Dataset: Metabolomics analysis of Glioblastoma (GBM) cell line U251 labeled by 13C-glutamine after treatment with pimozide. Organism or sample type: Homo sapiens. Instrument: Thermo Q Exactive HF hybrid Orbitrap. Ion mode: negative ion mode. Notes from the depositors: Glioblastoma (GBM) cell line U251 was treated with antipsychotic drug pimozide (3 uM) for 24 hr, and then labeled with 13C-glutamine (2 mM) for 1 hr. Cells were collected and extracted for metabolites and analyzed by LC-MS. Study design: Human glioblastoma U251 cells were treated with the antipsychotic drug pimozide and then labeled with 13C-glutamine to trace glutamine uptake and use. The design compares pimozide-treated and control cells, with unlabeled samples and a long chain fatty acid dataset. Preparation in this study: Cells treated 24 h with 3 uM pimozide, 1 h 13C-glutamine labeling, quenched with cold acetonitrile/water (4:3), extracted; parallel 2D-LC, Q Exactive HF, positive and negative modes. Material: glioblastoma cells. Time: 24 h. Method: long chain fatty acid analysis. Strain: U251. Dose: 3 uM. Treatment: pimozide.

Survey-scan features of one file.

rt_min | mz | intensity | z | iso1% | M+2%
16.07 | 477.358 | 1.0e5 | 1 | 33 | -
16.10 | 455.339 | 1.1e5 | - | - | -
16.11 | 383.296 | 1.4e5 | 1 | 28 | -
16.11 | 310.276 | 1.3e5 | 1 | 22 | -
16.11 | 780.544 | 1.1e5 | 1 | 48 | 11
16.11 | 719.536 | 8.2e4 | 1 | 44 | -
16.11 | 766.527 | 2.2e5 | 1 | 50 | 20
16.11 | 227.166 | 1.3e5 | 1 | 13 | -
16.11 | 243.161 | 8.7e4 | - | - | -
16.12 | 416.287 | 1.2e5 | - | - | -
16.12 | 483.271 | 9.2e4 | 1 | 29 | -
16.13 | 667.569 | 4.9e5 | 1 | 47 | 20
16.13 | 337.293 | 1.9e5 | 1 | 17 | -
16.13 | 380.289 | 1.8e5 | - | - | -
16.13 | 415.284 | 4.1e5 | - | - | -
16.13 | 689.552 | 1.4e5 | 1 | 47 | 17
16.13 | 735.535 | 1.3e5 | 1 | 48 | -
16.14 | 336.290 | 3.0e5 | - | - | -
16.14 | 433.207 | 2.3e5 | - | - | -
16.14 | 434.208 | 8.3e4 | 1 | 46 | -
16.15 | 675.597 | 1.5e5 | - | - | -
16.15 | 493.401 | 9.5e4 | - | - | -
16.15 | 369.258 | 1.7e5 | 1 | 27 | 30
16.15 | 639.536 | 1.7e5 | 1 | 52 | -
16.16 | 466.233 | 8.8e4 | - | - | -
16.16 | 359.172 | 8.1e4 | - | - | -
16.16 | 467.229 | 2.7e5 | 1 | 38 | -
16.16 | 711.633 | 8.3e4 | 1 | 40 | -
16.16 | 384.313 | 1.3e5 | - | - | -
16.16 | 504.407 | 1.1e5 | - | - | -
16.17 | 626.583 | 5.4e5 | 1 | 27 | -
16.17 | 441.232 | 1.8e5 | 1 | 38 | -
16.17 | 445.209 | 9.0e4 | - | - | -
16.17 | 349.013 | 8.2e4 | - | - | -
16.17 | 437.024 | 7.9e4 | - | - | -
16.17 | 186.114 | 3.0e5 | - | - | -
16.17 | 548.337 | 1.2e5 | - | - | -
16.17 | 591.525 | 1.1e5 | - | - | -
16.17 | 191.014 | 8.8e4 | - | - | -
16.18 | 409.263 | 2.6e5 | 1 | 33 | -
16.18 | 353.197 | 1.6e5 | - | - | -
16.18 | 327.274 | 1.3e5 | - | - | -
16.18 | 419.236 | 1.1e5 | - | - | -
16.18 | 339.181 | 1.0e5 | - | - | -
16.18 | 299.015 | 1.0e5 | - | - | -
16.18 | 671.521 | 1.7e5 | - | - | -
16.18 | 311.168 | 1.2e5 | - | - | -
16.18 | 459.227 | 9.0e4 | - | - | -
16.18 | 427.197 | 9.0e4 | - | - | -
16.18 | 189.041 | 8.8e4 | - | - | -
16.18 | 326.271 | 5.7e5 | - | - | -
16.18 | 447.272 | 1.7e5 | - | - | -
16.18 | 287.278 | 1.2e5 | - | - | -
16.18 | 657.507 | 1.1e5 | - | - | -
16.18 | 274.996 | 8.6e4 | - | - | -
16.19 | 325.185 | 1.9e5 | - | - | -
16.19 | 623.359 | 1.3e5 | - | - | -
16.19 | 265.148 | 1.1e5 | - | - | -
16.19 | 231.088 | 1.1e5 | - | - | -
16.19 | 212.656 | 1.1e5 | - | - | -
16.19 | 331.022 | 8.7e4 | - | - | -
16.19 | 262.994 | 8.1e4 | - | - | -
16.19 | 319.241 | 5.2e5 | 1 | 19 | 31
16.19 | 650.460 | 4.9e5 | 1 | 53 | -
16.19 | 381.196 | 3.8e5 | - | - | -
16.19 | 433.255 | 2.5e5 | - | - | -
16.19 | 391.254 | 2.0e5 | - | - | -
16.19 | 343.287 | 1.8e5 | - | - | -
16.19 | 605.347 | 1.3e5 | - | - | -
16.19 | 235.003 | 1.3e5 | - | - | -
16.19 | 683.479 | 1.2e5 | - | - | -
16.19 | 404.163 | 1.0e5 | - | - | -
16.19 | 475.290 | 9.9e4 | - | - | -
16.19 | 281.025 | 8.9e4 | - | - | -
16.19 | 373.188 | 8.6e4 | - | - | -
16.19 | 339.201 | 8.1e4 | - | - | -
16.19 | 430.334 | 1.6e5 | - | - | -
16.19 | 434.295 | 1.3e5 | - | - | -
16.19 | 305.024 | 1.3e5 | - | - | -
16.19 | 273.098 | 1.2e5 | - | - | -
16.19 | 273.134 | 1.1e5 | - | - | -
16.19 | 403.166 | 9.7e4 | - | - | -
16.19 | 249.019 | 1.0e5 | - | - | -
16.20 | 672.526 | 1.1e5 | - | - | -
16.20 | 652.464 | 8.9e4 | - | - | -
16.20 | 301.130 | 7.7e4 | - | - | -
16.20 | 321.281 | 5.7e5 | 1 | 26 | -
16.20 | 402.165 | 2.3e5 | - | - | -
16.20 | 293.176 | 1.5e5 | - | - | -
16.20 | 257.103 | 1.1e5 | - | - | -
16.20 | 202.997 | 1.0e5 | - | - | -
16.20 | 641.574 | 1.0e5 | - | - | -
16.20 | 252.994 | 8.5e4 | - | - | -
16.20 | 245.103 | 1.6e5 | - | - | -
16.20 | 267.009 | 1.2e5 | - | - | -
16.20 | 317.006 | 9.6e4 | - | - | -
16.21 | 308.998 | 1.5e5 | - | - | -
16.21 | 349.274 | 1.3e5 | - | - | -
16.21 | 345.155 | 1.1e5 | - | - | -
16.21 | 255.088 | 9.3e4 | - | - | -
16.21 | 271.118 | 8.5e4 | - | - | -
16.21 | 386.192 | 7.8e4 | - | - | -
16.21 | 731.537 | 9.6e4 | - | - | -
16.21 | 309.171 | 9.0e4 | - | - | -
16.21 | 331.140 | 8.3e4 | - | - | -
16.21 | 375.167 | 8.0e4 | - | - | -
16.21 | 247.001 | 1.1e5 | - | - | -
16.21 | 315.145 | 8.0e4 | - | - | -
16.21 | 287.113 | 9.1e4 | - | - | -
16.22 | 405.019 | 1.1e5 | - | - | -
16.22 | 368.243 | 1.1e5 | - | - | -
16.22 | 379.322 | 1.0e5 | - | - | -
16.23 | 295.264 | 8.9e4 | - | - | -
16.23 | 786.533 | 8.9e4 | - | - | -
16.23 | 387.030 | 7.8e4 | - | - | -
16.23 | 760.515 | 7.7e4 | - | - | -
16.23 | 655.444 | 2.1e5 | 1 | 46 | -
16.23 | 360.291 | 1.2e5 | 1 | 30 | -
16.24 | 369.302 | 3.7e5 | 1 | 25 | -
16.24 | 451.380 | 8.4e4 | 1 | 31 | -
16.24 | 509.385 | 8.4e4 | - | - | -
16.24 | 452.412 | 2.6e5 | 1 | 31 | -
16.24 | 194.989 | 7.9e4 | - | - | -
16.26 | 719.537 | 1.2e5 | 1 | 44 | 24
16.27 | 438.396 | 2.0e5 | 1 | 28 | -
16.27 | 666.473 | 2.9e5 | 1 | 36 | 8
16.27 | 321.018 | 7.6e4 | - | - | -
16.27 | 680.490 | 1.3e5 | - | - | -
16.29 | 341.270 | 5.6e5 | 1 | 22 | -
16.31 | 506.326 | 5.7e5 | - | - | -
16.32 | 507.329 | 1.6e5 | - | - | -
16.33 | 418.300 | 9.4e4 | - | - | -
16.35 | 694.469 | 3.1e5 | 1 | 39 | 24
16.35 | 708.485 | 1.3e5 | - | - | -
16.36 | 411.348 | 8.7e4 | 1 | 29 | -
16.36 | 652.458 | 1.6e5 | - | - | -
16.38 | 754.527 | 1.0e5 | 1 | 44 | 14
16.38 | 766.527 | 9.8e4 | 1 | 44 | -
16.40 | 360.299 | 1.3e5 | - | - | -
16.41 | 359.296 | 5.0e5 | - | - | -
16.43 | 761.549 | 3.3e5 | 1 | 46 | 17
16.44 | 775.565 | 1.8e5 | 1 | 44 | 14
16.45 | 377.268 | 3.0e5 | 1 | 25 | -
16.46 | 391.283 | 2.4e5 | - | - | -
16.46 | 641.551 | 9.1e4 | 1 | 55 | -
16.46 | 375.288 | 9.5e4 | 1 | 27 | -
16.47 | 352.286 | 1.2e5 | 1 | 25 | -
16.47 | 722.547 | 1.1e5 | - | - | -
16.47 | 313.293 | 1.0e5 | - | - | -
16.47 | 619.569 | 4.1e5 | 1 | 45 | 13
16.47 | 372.304 | 2.8e5 | - | - | -
16.47 | 444.357 | 2.4e5 | - | - | -
16.47 | 374.301 | 1.0e5 | - | - | -
16.47 | 397.353 | 7.7e4 | - | - | -
16.47 | 505.390 | 1.3e5 | 1 | 34 | -
16.48 | 396.349 | 3.1e5 | - | - | -
16.48 | 769.674 | 1.2e5 | - | - | -
16.48 | 445.361 | 7.7e4 | - | - | -
16.48 | 382.333 | 3.1e5 | 1 | 23 | -
16.48 | 735.562 | 2.4e5 | 1 | 17 | -
16.48 | 646.616 | 1.3e5 | - | - | -
16.48 | 519.406 | 9.9e4 | - | - | -
16.48 | 231.088 | 8.2e4 | - | - | -
16.48 | 273.098 | 8.2e4 | - | - | -
16.48 | 293.176 | 1.9e5 | - | - | -
16.48 | 716.538 | 1.5e5 | 1 | 45 | -
16.48 | 245.103 | 1.4e5 | 1 | 10 | -
16.48 | 369.301 | 1.4e5 | 1 | 27 | -
16.48 | 481.331 | 8.1e4 | - | - | -
16.48 | 243.088 | 7.9e4 | - | - | -
16.48 | 255.088 | 7.9e4 | - | - | -
16.48 | 229.108 | 7.6e4 | - | - | -
16.48 | 215.093 | 2.1e5 | - | - | -
16.48 | 273.135 | 1.1e5 | - | - | -
16.48 | 257.103 | 1.1e5 | - | - | -
16.48 | 201.077 | 9.1e4 | - | - | -
16.49 | 259.119 | 1.0e5 | - | - | -
16.49 | 787.526 | 1.4e5 | - | - | -
16.49 | 751.447 | 1.0e5 | 1 | 49 | -
16.49 | 791.466 | 8.5e4 | - | - | -
16.49 | 196.026 | 3.1e5 | 1 | 9 | -
16.50 | 792.543 | 1.6e5 | 1 | 51 | 22
16.50 | 256.237 | 8.9e4 | - | - | -
16.50 | 788.542 | 8.2e4 | 1 | 51 | -
16.51 | 678.474 | 2.8e5 | 1 | 38 | 10
16.51 | 692.492 | 1.4e5 | - | - | -
16.53 | 553.411 | 8.4e4 | - | - | -
16.55 | 669.460 | 4.9e5 | 1 | 42 | 10
16.55 | 581.141 | 3.6e5 | 1 | 53 | 39
16.55 | 223.030 | 2.7e5 | - | - | -
16.55 | 240.060 | 2.1e5 | - | - | -
16.55 | 241.057 | 1.1e5 | 1 | 15 | -
16.56 | 313.079 | 5.3e5 | 1 | 26 | 16
16.60 | 347.296 | 1.2e5 | 1 | 26 | -
16.61 | 349.242 | 3.3e5 | 1 | 21 | -
16.61 | 452.412 | 2.2e5 | 1 | 30 | -
16.61 | 527.396 | 1.4e5 | 1 | 31 | -
16.66 | 739.445 | 2.9e5 | 1 | 46 | 15
16.67 | 297.280 | 4.7e5 | 1 | 21 | 3
16.67 | 720.484 | 4.5e5 | 1 | 44 | 36
16.67 | 734.500 | 2.0e5 | 1 | 43 | 36
16.68 | 724.498 | 8.1e4 | 1 | 40 | -
16.69 | 466.427 | 1.7e5 | 1 | 34 | -
16.70 | 744.484 | 1.6e5 | 1 | 46 | -
16.70 | 758.501 | 9.2e4 | 1 | 49 | -
16.72 | 327.291 | 1.3e5 | 1 | 21 | -
16.72 | 481.333 | 2.6e5 | 1 | 32 | 7
16.72 | 794.558 | 4.9e5 | 1 | 44 | 15
16.74 | 735.573 | 1.8e5 | 1 | 44 | 11
16.75 | 721.552 | 4.2e5 | 1 | 46 | 14
16.76 | 742.554 | 2.0e5 | 1 | 45 | 10
16.79 | 383.317 | 5.0e5 | 1 | 26 | -
16.79 | 453.395 | 1.2e5 | 1 | 33 | -
16.80 | 381.302 | 1.1e5 | - | - | -
16.82 | 680.490 | 9.1e4 | 1 | 43 | -
16.85 | 457.354 | 1.2e5 | 1 | 28 | 13
16.88 | 444.316 | 1.3e5 | 1 | 28 | -
16.88 | 381.302 | 1.0e5 | 1 | 26 | -
16.91 | 794.559 | 3.3e5 | 1 | 48 | 17
16.93 | 311.296 | 2.2e5 | 1 | 21 | -
16.96 | 381.338 | 8.4e4 | 1 | 29 | -
16.98 | 466.427 | 4.8e5 | 1 | 32 | 5
16.98 | 746.497 | 4.3e5 | 1 | 45 | -
16.98 | 369.302 | 2.8e5 | 1 | 25 | -
16.98 | 760.514 | 2.1e5 | 1 | 49 | -
16.98 | 748.508 | 1.8e5 | 1 | 37 | 56
16.98 | 762.523 | 8.7e4 | 1 | 35 | 63
17.01 | 724.516 | 1.3e5 | 1 | 45 | 16
17.01 | 415.286 | 9.6e4 | 1 | 28 | -
17.02 | 459.328 | 1.9e5 | 1 | 36 | -
17.03 | 720.484 | 1.5e5 | 1 | 44 | -
17.05 | 323.296 | 4.0e5 | 1 | 24 | 4
17.08 | 782.539 | 8.6e4 | 1 | 46 | -
17.09 | 706.506 | 8.9e4 | - | - | -
17.09 | 423.385 | 3.3e5 | 1 | 29 | 5
17.13 | 626.512 | 8.5e4 | 1 | 43 | -
17.13 | 609.523 | 4.2e5 | 1 | 41 | 9
17.13 | 623.539 | 1.9e5 | 1 | 41 | 9
17.13 | 745.553 | 5.8e5 | 1 | 36 | -
17.13 | 759.571 | 2.4e5 | 1 | 36 | -
17.14 | 397.333 | 9.3e4 | - | - | -
17.15 | 748.509 | 1.1e5 | - | - | -
17.15 | 454.391 | 1.1e5 | 1 | 29 | -
17.16 | 794.558 | 2.1e5 | 1 | 45 | -
17.19 | 758.552 | 1.8e5 | - | - | -
17.19 | 772.571 | 1.3e5 | 1 | 49 | 12
17.21 | 770.501 | 1.7e5 | - | - | -
17.21 | 383.317 | 1.1e5 | - | - | -
17.21 | 459.327 | 8.2e4 | 1 | 41 | -
17.22 | 422.365 | 3.9e5 | 1 | 25 | 5
17.22 | 747.568 | 1.6e5 | 1 | 39 | -
17.24 | 325.312 | 2.4e5 | - | - | -
17.24 | 763.567 | 2.1e5 | 1 | 46 | -
17.24 | 777.583 | 9.3e4 | - | - | -
17.25 | 766.527 | 1.7e5 | 1 | 45 | -
17.25 | 395.245 | 1.3e5 | 1 | 26 | -
17.26 | 423.279 | 1.4e5 | - | - | -
17.26 | 780.540 | 8.0e4 | 1 | 44 | 16
17.28 | 706.506 | 1.2e5 | - | - | -
17.31 | 747.503 | 1.6e5 | - | - | -
17.32 | 750.528 | 8.6e4 | 1 | 50 | -
17.32 | 759.573 | 8.0e4 | - | - | -
17.33 | 716.535 | 3.3e5 | 1 | 44 | -
17.33 | 730.551 | 2.3e5 | 1 | 42 | -
17.34 | 694.505 | 7.8e4 | 1 | 42 | -
17.36 | 748.573 | 1.4e5 | 1 | 36 | -
17.36 | 349.312 | 9.2e4 | 1 | 25 | -
17.37 | 761.585 | 1.3e5 | 1 | 45 | 17
17.37 | 747.568 | 3.0e5 | - | - | -
17.37 | 756.522 | 2.8e5 | 1 | 50 | 17
17.37 | 770.545 | 1.0e5 | 1 | 52 | -
17.37 | 552.184 | 9.4e4 | 1 | 25 | -
17.39 | 794.559 | 7.9e4 | 1 | 44 | -
17.40 | 381.338 | 8.0e4 | - | - | -
17.41 | 498.454 | 8.5e4 | 1 | 34 | -
17.41 | 357.302 | 2.9e5 | 1 | 23 | -
17.43 | 726.513 | 1.4e5 | 1 | 34 | 42
17.43 | 719.501 | 1.3e5 | 1 | 44 | -
17.46 | 772.516 | 3.3e5 | 1 | 46 | 27
17.46 | 786.532 | 1.6e5 | - | - | -
17.46 | 459.327 | 1.3e5 | 1 | 37 | -
17.46 | 782.557 | 9.4e4 | - | - | -
17.47 | 770.501 | 2.2e5 | 1 | 47 | -
17.47 | 784.513 | 9.0e4 | 1 | 53 | -
17.48 | 747.503 | 3.9e5 | - | - | -
17.48 | 762.522 | 8.3e4 | 1 | 31 | -
17.49 | 748.507 | 1.7e5 | 1 | 30 | -
17.49 | 760.517 | 4.4e5 | 1 | 43 | -
17.50 | 750.522 | 7.9e4 | 1 | 42 | 35
17.50 | 697.492 | 1.0e5 | 1 | 46 | 13
17.53 | 364.323 | 1.0e5 | - | - | -
17.53 | 653.465 | 1.1e5 | 1 | 40 | -
17.55 | 750.580 | 1.1e5 | - | - | -
17.56 | 744.569 | 1.9e5 | - | - | -
17.57 | 411.349 | 1.2e5 | - | - | -
17.57 | 742.550 | 1.8e5 | 1 | 47 | -
17.57 | 745.572 | 8.1e4 | - | - | -
17.58 | 756.567 | 9.0e4 | - | - | -
17.60 | 489.278 | 3.5e5 | 1 | 30 | 6
17.60 | 383.317 | 4.5e5 | 1 | 26 | -
17.61 | 405.299 | 1.2e5 | - | - | -
17.63 | 443.248 | 3.6e5 | - | - | -
17.64 | 444.250 | 1.3e5 | - | - | -
17.68 | 397.333 | 2.7e5 | 1 | 28 | 11
17.68 | 339.328 | 2.0e5 | 1 | 25 | -
17.68 | 199.171 | 8.8e4 | 1 | 15 | -
17.69 | 763.536 | 4.2e5 | - | - | -
17.69 | 745.516 | 1.1e5 | 1 | 45 | -
17.71 | 764.539 | 2.1e5 | - | - | -
17.71 | 752.530 | 1.8e5 | 1 | 38 | 48
17.71 | 766.547 | 7.6e4 | - | - | -
17.73 | 413.343 | 1.0e5 | - | - | -
17.74 | 786.533 | 3.6e5 | 1 | 47 | -
17.80 | 760.550 | 1.1e5 | 1 | 49 | -
17.80 | 512.469 | 9.5e4 | 1 | 35 | -
17.81 | 749.586 | 4.5e5 | 1 | 46 | 13
17.81 | 763.602 | 1.8e5 | 1 | 49 | 13
17.81 | 526.448 | 1.6e5 | 1 | 34 | 23
17.81 | 540.464 | 8.4e4 | 1 | 41 | 27
17.83 | 708.521 | 2.8e5 | 1 | 43 | 10
17.83 | 722.537 | 1.2e5 | 1 | 47 | 12
17.86 | 409.311 | 5.2e5 | 1 | 29 | 5
17.88 | 425.364 | 7.8e4 | - | - | -
17.88 | 409.335 | 1.0e5 | 1 | 27 | -
17.90 | 411.348 | 1.3e5 | - | - | -
17.91 | 655.423 | 2.5e5 | 1 | 43 | 10
17.91 | 736.516 | 1.6e5 | 1 | 47 | -
17.94 | 777.542 | 1.1e5 | - | - | -
17.94 | 778.545 | 1.3e5 | - | - | -
17.97 | 409.311 | 2.9e5 | 1 | 30 | 7
17.97 | 612.523 | 2.2e5 | 1 | 39 | 9
17.97 | 618.452 | 1.0e5 | 1 | 43 | -
17.98 | 499.401 | 1.2e5 | 1 | 34 | -
17.98 | 598.506 | 5.3e5 | 1 | 38 | 9
17.98 | 393.299 | 4.0e5 | 1 | 26 | -
17.98 | 485.385 | 3.8e5 | 1 | 32 | 12
17.98 | 473.282 | 2.4e5 | - | - | -
17.98 | 790.553 | 2.0e5 | 1 | 40 | -
17.98 | 407.315 | 1.6e5 | 1 | 26 | -
17.98 | 245.103 | 1.3e5 | - | - | -
17.98 | 714.555 | 1.2e5 | 1 | 43 | -
17.98 | 760.561 | 5.1e5 | 1 | 45 | -
17.98 | 293.176 | 1.4e5 | - | - | -
17.98 | 782.537 | 1.2e5 | 1 | 49 | -
17.98 | 257.103 | 1.0e5 | - | - | -
17.98 | 273.135 | 9.4e4 | - | - | -
17.98 | 660.462 | 8.4e4 | 1 | 44 | -
17.99 | 694.285 | 2.6e5 | 1 | 31 | 10
18.00 | 186.114 | 5.1e5 | 1 | 11 | -
18.00 | 758.536 | 2.5e5 | 1 | 51 | -
18.00 | 764.520 | 1.5e5 | 1 | 58 | -
18.00 | 604.363 | 1.5e5 | - | - | -
18.00 | 798.530 | 2.1e5 | 1 | 50 | -
18.00 | 794.573 | 1.8e5 | 1 | 47 | 24
18.00 | 792.558 | 1.4e5 | 1 | 53 | -
18.00 | 769.559 | 1.2e5 | 1 | 53 | -
18.00 | 611.539 | 1.1e5 | - | - | -
18.00 | 743.527 | 1.1e5 | - | - | -
18.00 | 529.278 | 9.9e4 | 1 | 41 | -
18.00 | 242.176 | 9.1e4 | - | - | -
18.00 | 351.252 | 4.7e5 | 1 | 21 | -
18.00 | 411.348 | 3.3e5 | 1 | 27 | -
18.00 | 323.221 | 3.0e5 | 1 | 20 | -
18.00 | 431.315 | 2.8e5 | 1 | 29 | -
18.00 | 485.274 | 1.8e5 | 1 | 43 | -
18.00 | 475.360 | 1.6e5 | - | - | -
18.00 | 365.268 | 1.5e5 | 1 | 26 | -
18.00 | 479.336 | 1.2e5 | 1 | 27 | 31
18.00 | 337.236 | 1.1e5 | - | - | -
18.00 | 741.514 | 9.9e4 | - | - | -
18.00 | 254.101 | 9.4e4 | - | - | -
18.00 | 445.330 | 8.9e4 | 1 | 32 | -
18.01 | 325.184 | 1.0e5 | 1 | 22 | -
18.01 | 715.494 | 8.0e4 | - | - | -
18.02 | 597.339 | 7.8e4 | - | - | -
18.02 | 381.338 | 1.4e5 | 1 | 29 | -
18.02 | 542.435 | 1.0e5 | - | - | -
18.02 | 736.493 | 1.3e5 | 1 | 52 | -
18.02 | 528.464 | 1.0e5 | - | - | -
18.03 | 556.478 | 3.2e5 | 1 | 32 | -
18.03 | 549.464 | 2.6e5 | 1 | 37 | -
18.03 | 596.336 | 2.3e5 | - | - | -
18.03 | 748.515 | 2.0e5 | 1 | 48 | -
18.03 | 623.454 | 1.8e5 | 1 | 40 | -
18.03 | 569.449 | 1.5e5 | 1 | 28 | 22
18.03 | 558.485 | 1.4e5 | 1 | 28 | -
18.03 | 570.500 | 9.2e4 | 1 | 29 | 45
18.03 | 766.544 | 2.6e5 | 1 | 46 | -
18.03 | 599.454 | 1.7e5 | 1 | 42 | -
18.03 | 625.467 | 1.6e5 | 1 | 37 | -
18.03 | 630.379 | 1.5e5 | 1 | 37 | -
18.03 | 403.307 | 1.5e5 | - | - | -
18.03 | 768.562 | 1.2e5 | - | - | -
18.03 | 551.470 | 1.2e5 | - | - | -
18.03 | 740.524 | 1.1e5 | - | - | -
18.03 | 506.459 | 9.5e4 | - | - | -
18.04 | 744.565 | 8.5e4 | - | - | -
18.04 | 620.453 | 8.3e4 | 1 | 38 | 27
18.04 | 622.247 | 7.9e4 | 1 | 33 | -
18.04 | 596.492 | 1.2e5 | 1 | 43 | -
